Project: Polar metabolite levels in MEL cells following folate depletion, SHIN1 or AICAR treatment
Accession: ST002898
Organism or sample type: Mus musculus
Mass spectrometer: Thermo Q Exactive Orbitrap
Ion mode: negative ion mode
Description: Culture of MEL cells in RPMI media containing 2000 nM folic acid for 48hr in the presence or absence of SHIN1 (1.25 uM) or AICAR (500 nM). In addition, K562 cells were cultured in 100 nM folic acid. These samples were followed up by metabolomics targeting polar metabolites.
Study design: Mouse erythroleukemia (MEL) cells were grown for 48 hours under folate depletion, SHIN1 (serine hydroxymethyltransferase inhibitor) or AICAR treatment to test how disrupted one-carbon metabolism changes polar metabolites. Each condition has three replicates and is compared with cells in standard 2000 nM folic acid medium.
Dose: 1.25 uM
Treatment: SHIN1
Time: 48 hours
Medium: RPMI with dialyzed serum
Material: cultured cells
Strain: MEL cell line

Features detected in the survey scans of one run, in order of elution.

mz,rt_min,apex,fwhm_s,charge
349.057,10.08,9.9e4,23,-
316.030,10.08,9.0e4,16,-
299.052,10.08,8.6e4,14,-
341.108,10.08,7.1e4,18,-
229.035,10.12,5.1e5,39,-
201.004,10.12,5.0e5,14,-
268.030,10.12,4.5e5,21,-
351.102,10.12,4.3e5,14,-
234.025,10.12,4.2e5,14,-
160.025,10.12,3.5e5,14,-
306.046,10.12,3.0e5,21,-
164.063,10.12,2.8e5,16,-
164.062,10.12,2.2e5,16,-
411.068,10.12,2.2e5,16,-
282.082,10.12,1.8e5,11,-
119.035,10.12,1.7e5,41,-
300.048,10.12,1.4e5,18,-
116.035,10.12,1.3e5,57,-
165.053,10.12,1.3e5,18,-
267.033,10.12,1.0e5,18,-
98.967,10.12,9.8e4,60,-
198.040,10.12,9.0e4,27,-
333.046,10.12,8.2e4,21,-
346.007,10.12,6.9e4,18,-
341.036,10.12,6.7e4,39,-
483.110,10.12,6.6e4,9,-
186.038,10.16,7.6e5,18,1
248.077,10.16,5.4e5,11,-
362.073,10.16,5.0e5,25,-
96.977,10.16,2.2e5,116,-
466.002,10.16,1.9e5,16,-
125.047,10.16,1.6e5,14,-
344.026,10.16,1.6e5,14,-
380.064,10.16,1.5e5,21,-
204.036,10.16,1.4e5,18,-
243.014,10.16,1.4e5,16,-
524.100,10.16,1.2e5,9,-
491.096,10.16,1.2e5,16,-
460.073,10.16,1.1e5,14,-
321.094,10.16,1.1e5,30,-
249.061,10.16,1.1e5,11,-
74.994,10.16,9.7e4,51,-
502.119,10.16,9.3e4,8,-
164.065,10.16,8.4e4,16,-
261.061,10.16,7.6e4,30,-
447.990,10.16,7.4e4,14,-
202.012,10.16,6.3e4,14,-
158.993,10.20,7.2e5,14,-
487.099,10.20,3.2e5,14,1
359.037,10.20,1.2e5,11,-
293.051,10.20,1.1e5,39,-
125.024,10.20,9.2e4,62,-
510.073,10.20,8.9e4,22,-
313.044,10.24,5.9e5,14,-
100.004,10.24,4.6e5,7,-
364.052,10.24,3.4e5,16,1
323.028,10.24,1.8e5,16,-
73.029,10.24,1.3e5,18,-
217.035,10.24,9.2e4,21,-
208.028,10.24,7.8e4,16,-
226.035,10.24,6.8e4,16,-
219.014,10.27,6.9e5,21,-
334.078,10.27,6.1e5,25,1
628.058,10.27,4.6e5,14,1
157.014,10.27,1.8e5,11,-
243.098,10.27,1.5e5,14,-
111.020,10.27,1.3e5,18,-
219.051,10.27,1.1e5,16,-
317.051,10.27,1.0e5,25,-
203.067,10.27,1.0e5,16,-
378.066,10.27,9.5e4,30,-
520.117,10.27,8.7e4,14,-
112.040,10.27,7.7e4,53,-
710.050,10.27,6.7e4,11,-
613.141,10.31,9.7e5,14,1
143.994,10.31,8.8e5,11,-
361.017,10.31,7.7e5,11,-
202.072,10.31,6.3e5,16,1
176.020,10.31,6.1e5,11,-
142.998,10.31,5.9e5,23,-
72.009,10.31,3.4e5,11,-
323.042,10.31,3.3e5,16,-
352.057,10.31,2.7e5,16,-
307.047,10.31,1.9e5,11,-
204.015,10.31,1.6e5,16,-
249.042,10.31,1.5e5,11,-
346.018,10.31,1.5e5,9,-
322.045,10.31,1.5e5,16,-
137.034,10.31,1.2e5,30,-
378.032,10.31,1.0e5,21,-
347.002,10.31,9.9e4,9,-
462.069,10.31,9.4e4,11,-
135.024,10.31,8.9e4,37,-
135.035,10.31,8.8e4,18,-
246.968,10.31,8.6e4,9,-
149.034,10.31,8.4e4,28,-
356.047,10.31,7.6e4,9,-
362.036,10.31,7.2e4,16,-
307.030,10.31,6.5e4,14,-
343.041,10.35,3.7e5,14,1
